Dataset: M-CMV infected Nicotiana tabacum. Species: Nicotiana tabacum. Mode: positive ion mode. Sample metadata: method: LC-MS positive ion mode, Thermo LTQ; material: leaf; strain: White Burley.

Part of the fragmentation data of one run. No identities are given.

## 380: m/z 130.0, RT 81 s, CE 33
130.0 100
83.7 98
110.9 3

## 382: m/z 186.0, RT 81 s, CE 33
169.0 100
140.0 20

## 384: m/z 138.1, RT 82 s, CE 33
121.0 100

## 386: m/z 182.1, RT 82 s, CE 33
165.0 100
136.0 22

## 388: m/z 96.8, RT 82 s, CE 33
96.9 100
95.8 52

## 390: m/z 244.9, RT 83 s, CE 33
112.9 100

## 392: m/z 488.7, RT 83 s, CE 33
245.1 100

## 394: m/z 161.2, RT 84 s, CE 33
144.0 100
106.9 27
132.0 15
161.1 5
106.0 5

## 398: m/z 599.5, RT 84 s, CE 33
219.2 100
542.4 78
516.4 66
543.5 24
517.4 20
556.5 17
188.2 13
220.2 11
581.5 6
257.3 6
437.4 6
557.6 6
363.4 4
239.1 4

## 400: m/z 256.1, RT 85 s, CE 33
238.9 100

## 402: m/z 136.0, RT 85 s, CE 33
118.9 100
136.0 45
88.9 10
107.0 3

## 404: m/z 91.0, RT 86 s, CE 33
90.9 100
73.0 2

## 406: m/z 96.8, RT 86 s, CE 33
96.9 100
69.0 1

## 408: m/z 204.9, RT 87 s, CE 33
188.0 100
187.0 10
186.0 4
170.0 3

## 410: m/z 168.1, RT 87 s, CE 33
151.0 100
126.0 52
152.0 6
150.2 4
168.1 4

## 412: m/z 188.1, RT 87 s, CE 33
170.0 100

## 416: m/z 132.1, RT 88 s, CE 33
85.9 100
132.0 5

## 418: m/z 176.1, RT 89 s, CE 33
130.0 100
159.0 5
158.0 4

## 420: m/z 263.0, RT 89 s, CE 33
132.0 100
231.1 11
85.9 6
173.0 5
187.0 5
249.0 4
245.2 3

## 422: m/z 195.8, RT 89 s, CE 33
163.9 100
163.0 16
179.0 7
177.1 7
178.0 7
181.9 5

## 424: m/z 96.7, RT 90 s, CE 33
96.9 100
67.9 1

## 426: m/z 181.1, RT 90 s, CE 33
134.1 100
133.0 61
163.1 46
135.1 22
148.9 11
162.2 11
181.1 10
154.1 8
164.1 7
132.0 4
161.1 3

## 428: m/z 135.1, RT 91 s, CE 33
89.0 100
135.0 6

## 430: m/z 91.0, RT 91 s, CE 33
89.9 100
90.9 17

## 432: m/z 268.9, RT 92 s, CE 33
135.0 100
88.9 6

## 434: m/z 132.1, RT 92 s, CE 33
85.9 100
131.9 4

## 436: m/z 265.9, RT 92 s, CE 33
234.1 100
190.1 59
247.0 42
257.9 41
248.2 39
176.0 39
233.4 33
251.9 29
257.3 26
249.0 26
251.0 23
220.1 19
237.3 18
207.4 17

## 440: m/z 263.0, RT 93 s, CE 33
231.0 100
219.2 53
132.1 43
205.2 39
245.2 28
173.0 25
186.9 24
114.8 22
179.1 22
217.2 11
84.0 10
244.3 9
248.9 9
206.2 8

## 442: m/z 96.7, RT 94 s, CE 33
97.0 100
68.9 1
54.9 1

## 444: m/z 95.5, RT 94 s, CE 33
94.9 100
95.9 72

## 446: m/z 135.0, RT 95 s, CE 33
89.0 100
135.0 6

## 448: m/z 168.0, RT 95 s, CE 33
150.9 100

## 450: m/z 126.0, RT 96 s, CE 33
108.8 100
126.0 11

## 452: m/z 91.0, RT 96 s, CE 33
90.9 100
62.0 5

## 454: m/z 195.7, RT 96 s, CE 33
164.0 100
163.2 26
177.0 9
178.0 6
179.0 6
181.9 4

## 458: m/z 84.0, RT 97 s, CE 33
83.9 100
83.2 4

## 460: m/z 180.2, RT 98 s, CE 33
134.0 100
162.9 87
133.0 75
162.0 20
135.1 20
132.0 9
161.0 9
148.0 8
147.0 4
158.1 3
151.0 3

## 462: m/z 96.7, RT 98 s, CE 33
96.9 100
69.0 1

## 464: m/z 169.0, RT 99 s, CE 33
151.9 100
123.1 27
141.2 4

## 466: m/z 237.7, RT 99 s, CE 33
213.2 100
185.2 49
72.0 27
147.0 16
214.2 9
226.0 6
186.3 5
228.9 4
130.1 4
219.3 4
129.1 3

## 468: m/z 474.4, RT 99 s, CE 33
262.2 100
226.1 23
244.2 13
375.3 13
245.2 11
328.4 11
263.2 10
147.0 10
456.3 8
213.0 8
439.5 6
227.2 4
209.1 4
185.2 3

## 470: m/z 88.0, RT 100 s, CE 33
87.9 100
71.0 1

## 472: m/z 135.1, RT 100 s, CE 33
89.0 100
135.2 18

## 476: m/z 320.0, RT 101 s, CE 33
140.9 100
267.1 12
108.9 11
303.1 10

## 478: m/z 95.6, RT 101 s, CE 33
95.8 100
67.0 1

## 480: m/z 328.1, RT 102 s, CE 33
149.0 100
310.7 30
292.9 25
131.0 15
309.3 4

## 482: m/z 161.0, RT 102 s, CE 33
143.9 100
87.9 32
107.0 25
161.0 11
142.9 10
132.0 10
106.0 7
133.0 4
130.0 4
142.0 4
146.0 4
129.0 4

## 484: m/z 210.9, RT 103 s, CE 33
177.9 100
192.9 92
174.9 16
87.9 13
164.0 9
193.9 7
166.1 6
195.6 5
135.1 3

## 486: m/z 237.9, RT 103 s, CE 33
87.9 100
219.1 10
221.0 8
174.9 7
220.2 7
192.1 3

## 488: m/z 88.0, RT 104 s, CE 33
88.0 100
71.0 1

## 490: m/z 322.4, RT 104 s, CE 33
305.3 100
248.3 28
234.1 22
306.3 17
155.0 14
177.0 14
265.1 11
304.4 11
146.1 8
249.3 4

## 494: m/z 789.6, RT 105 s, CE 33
732.6 100
706.6 85
733.6 38
707.6 31
627.6 23
746.6 22
285.3 10
747.6 8
758.6 8
628.6 7
771.6 5
465.5 4
391.4 4
447.5 4

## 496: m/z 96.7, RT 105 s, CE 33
96.9 100
95.8 36

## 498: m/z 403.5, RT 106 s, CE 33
305.2 100
233.2 40
313.9 36
224.1 25
386.2 17
162.9 13
144.9 5
387.4 4

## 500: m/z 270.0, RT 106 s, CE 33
252.9 100

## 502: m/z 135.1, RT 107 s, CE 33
88.9 100
135.0 20

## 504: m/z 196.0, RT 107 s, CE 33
164.0 100
163.0 10
186.2 9
181.7 6
177.2 5
178.0 4
178.9 4

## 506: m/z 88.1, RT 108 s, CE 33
87.9 100

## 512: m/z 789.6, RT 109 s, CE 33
732.5 100
706.4 98
707.6 37
733.5 33
627.6 26
746.6 25
747.7 10
628.6 9
758.6 8
771.6 6
391.6 5
465.6 5
447.5 4

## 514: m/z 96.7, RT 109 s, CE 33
96.9 100
68.9 1

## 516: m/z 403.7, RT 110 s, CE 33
233.1 100
305.2 83
241.9 45
314.0 33
163.0 32
224.2 30
386.2 20
307.1 19
313.3 10
218.2 7
145.0 6
385.5 6
393.8 5
391.4 4

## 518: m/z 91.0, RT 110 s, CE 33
89.9 100
90.8 27

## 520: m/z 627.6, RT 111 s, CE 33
570.4 100
544.4 63
219.2 39
571.4 31
584.6 27
545.5 19
585.7 8
465.6 6
391.4 5
596.4 4
220.2 4
188.1 4

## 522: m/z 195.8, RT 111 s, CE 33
163.9 100
163.2 26
177.0 6
178.1 4
179.1 4
181.9 4

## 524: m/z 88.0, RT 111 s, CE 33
88.0 100
71.0 1

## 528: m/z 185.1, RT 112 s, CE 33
133.9 100
166.9 10
109.8 4
167.9 3
166.0 3

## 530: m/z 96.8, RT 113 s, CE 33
97.0 100
68.8 1
54.9 1

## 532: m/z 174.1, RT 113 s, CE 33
127.9 100
127.0 48
126.2 9
157.0 4
156.0 4

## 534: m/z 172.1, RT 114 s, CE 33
125.9 100
127.0 57
125.0 37
155.1 6
124.0 4
154.0 4

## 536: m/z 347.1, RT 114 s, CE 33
174.0 100
173.1 82
175.1 5
128.0 5
127.0 5

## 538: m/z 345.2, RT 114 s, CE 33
173.2 100
172.2 94
174.1 64
171.1 47
126.0 6
127.1 6
128.0 4
125.0 3

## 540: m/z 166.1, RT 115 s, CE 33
120.0 100
149.0 3

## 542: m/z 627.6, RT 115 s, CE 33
219.1 100
570.5 84
544.4 67
571.5 32
545.4 24
584.5 13
188.1 12
220.1 10
391.5 8
596.6 7
585.5 7
465.5 7
201.3 5
609.5 3

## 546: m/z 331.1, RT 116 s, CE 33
166.1 100
120.0 9

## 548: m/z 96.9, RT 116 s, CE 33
96.9 100
69.0 1

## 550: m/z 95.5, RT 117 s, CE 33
94.8 100
95.9 85

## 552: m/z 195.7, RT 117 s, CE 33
164.1 100
163.5 77
177.0 11
178.0 9
181.8 9
179.1 6
133.1 4
88.9 3

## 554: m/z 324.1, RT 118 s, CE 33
306.9 100
180.0 54
289.1 37
162.0 19
305.9 7
233.5 4
163.0 4

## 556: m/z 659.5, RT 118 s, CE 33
627.5 100
628.6 29
219.2 9

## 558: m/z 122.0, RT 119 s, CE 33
104.8 100
122.0 33

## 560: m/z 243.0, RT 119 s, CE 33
121.9 100
104.9 5

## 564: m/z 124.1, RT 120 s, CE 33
105.9 100
105.0 5
107.0 4

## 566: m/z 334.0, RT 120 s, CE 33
155.0 100
316.6 11
136.9 6

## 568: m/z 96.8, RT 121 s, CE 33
96.9 100
68.0 1
68.9 1

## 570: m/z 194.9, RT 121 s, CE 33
122.0 100
161.8 40
163.0 36
177.1 30
176.1 16
152.8 10
134.9 9
134.1 7
167.2 6
149.0 6
178.0 5
133.0 5
89.0 4
147.9 4

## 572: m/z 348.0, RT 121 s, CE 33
169.0 100
330.8 29
180.1 10
313.1 6

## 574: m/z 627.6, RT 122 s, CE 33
219.1 100
570.4 97
544.4 83
571.6 32
545.5 27
584.6 17
220.2 13
188.2 10
596.5 8
609.8 6
465.6 6
585.7 5
447.4 4
558.5 4

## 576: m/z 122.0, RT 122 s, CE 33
104.9 100
121.9 30

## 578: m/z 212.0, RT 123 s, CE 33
195.0 100
193.1 5

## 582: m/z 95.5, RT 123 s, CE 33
94.8 100
96.0 78

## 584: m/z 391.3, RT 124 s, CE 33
219.1 100
148.9 19
162.1 16
220.2 11
188.2 9
334.4 5
308.3 5
167.0 5
279.2 5
163.0 4
170.1 4
